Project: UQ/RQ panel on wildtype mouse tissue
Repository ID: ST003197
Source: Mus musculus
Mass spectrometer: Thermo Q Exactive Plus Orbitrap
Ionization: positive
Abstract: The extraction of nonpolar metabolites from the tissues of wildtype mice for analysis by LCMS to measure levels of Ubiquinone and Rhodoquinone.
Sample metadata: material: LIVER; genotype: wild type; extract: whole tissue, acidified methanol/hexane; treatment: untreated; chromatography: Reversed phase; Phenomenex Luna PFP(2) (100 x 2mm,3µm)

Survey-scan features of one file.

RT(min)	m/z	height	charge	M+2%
7.64	855.756	6.4e4	1	-
8.16	615.573	6.1e4	-	-
8.23	906.261	1.3e5	1	79
8.32	910.706	6.3e4	-	-
8.34	612.610	1.2e5	1	-
8.34	925.769	8.2e4	-	-
8.34	910.679	7.8e4	-	-
8.34	909.703	9.4e4	-	-
8.75	910.697	9.3e4	-	-
8.79	907.678	1.1e5	1	-
8.79	909.694	1.5e5	-	-
8.79	933.696	7.7e4	-	-
8.79	881.652	6.2e4	1	-
8.79	923.758	6.2e4	1	-
9.05	786.482	6.6e4	-	-
9.11	786.507	6.7e4	-	-
9.16	786.506	6.4e4	-	-
9.36	615.574	6.3e4	-	-
9.50	615.574	6.1e4	-	-
9.51	883.678	9.4e4	-	-
9.66	881.654	6.4e4	-	-
9.70	615.574	9.7e4	-	-
9.70	786.499	7.7e5	1	-
9.70	844.526	1.5e5	1	-
9.70	813.647	9.0e4	-	-
9.70	823.027	8.9e4	-	-
9.70	825.050	6.2e4	-	-
9.70	985.624	6.2e4	-	-
9.71	804.554	6.6e5	1	-
9.71	716.521	9.2e4	-	-
9.71	846.565	7.1e4	-	-
9.71	738.508	2.0e6	1	-
9.71	768.552	7.8e5	1	-
9.71	828.554	5.7e5	1	-
9.71	787.607	5.7e5	-	-
9.71	714.507	5.2e5	-	-
9.71	830.570	3.6e5	-	-
9.71	744.556	3.4e5	-	-
9.71	788.494	2.7e5	1	-
9.71	812.632	2.7e5	-	-
9.71	910.492	2.3e5	-	-
9.71	762.501	1.9e5	-	-
9.71	752.537	1.9e5	-	-
9.71	923.509	1.8e5	1	-
9.71	980.368	1.6e5	-	-
9.71	750.510	1.1e5	1	-
9.71	836.606	1.0e5	1	-
9.71	811.032	9.7e4	-	-
9.71	849.942	9.0e4	-	-
9.71	754.550	8.9e4	1	-
9.71	753.553	8.7e4	-	-
9.71	862.969	7.7e4	-	-
9.71	876.459	7.3e4	-	-
9.71	817.018	6.4e4	-	-
9.71	770.571	4.6e5	1	-
9.71	814.005	3.7e5	-	-
9.71	909.500	2.9e5	-	-
9.71	796.588	1.6e5	-	-
9.71	905.473	1.5e5	-	-
9.71	947.507	1.3e5	1	-
9.71	763.495	1.2e5	-	-
9.71	777.519	1.2e5	-	-
9.71	779.976	1.2e5	-	-
9.71	904.483	1.1e5	-	-
9.71	795.432	1.0e5	1	38
9.71	921.373	8.3e4	-	-
9.71	925.483	8.2e4	-	-
9.71	649.527	8.1e4	-	-
9.71	907.481	8.1e4	-	-
9.71	603.307	7.4e4	-	-
9.71	808.924	6.7e4	-	-
9.71	922.946	6.6e4	-	-
9.71	813.029	6.5e4	-	-
9.71	932.485	6.7e4	-	-
9.71	982.373	6.5e4	-	-
9.71	856.444	6.4e4	-	-
9.71	817.538	6.3e4	-	-
9.72	888.494	9.6e4	-	-
9.72	939.931	7.3e4	-	-
9.72	885.491	3.7e5	1	-
9.72	910.501	2.4e5	-	-
9.72	848.449	2.1e5	-	-
9.72	911.493	1.8e5	-	-
9.72	981.375	1.2e5	-	-
9.72	927.444	1.1e5	-	-
9.72	880.482	8.6e4	2	-
9.72	856.457	7.5e4	-	-
9.72	812.028	6.9e4	-	-
9.72	913.924	6.7e4	-	-
9.72	840.943	1.2e5	-	-
9.72	842.968	9.6e4	-	-
9.72	897.983	8.3e4	-	-
9.72	918.438	8.2e4	-	-
9.72	753.544	7.2e4	-	-
9.72	974.383	6.7e4	-	-
9.72	962.364	6.3e4	-	-
9.72	970.368	4.1e5	1	27
9.72	865.969	2.4e5	2	-
9.72	863.479	1.3e5	-	-
9.72	936.422	1.3e5	-	-
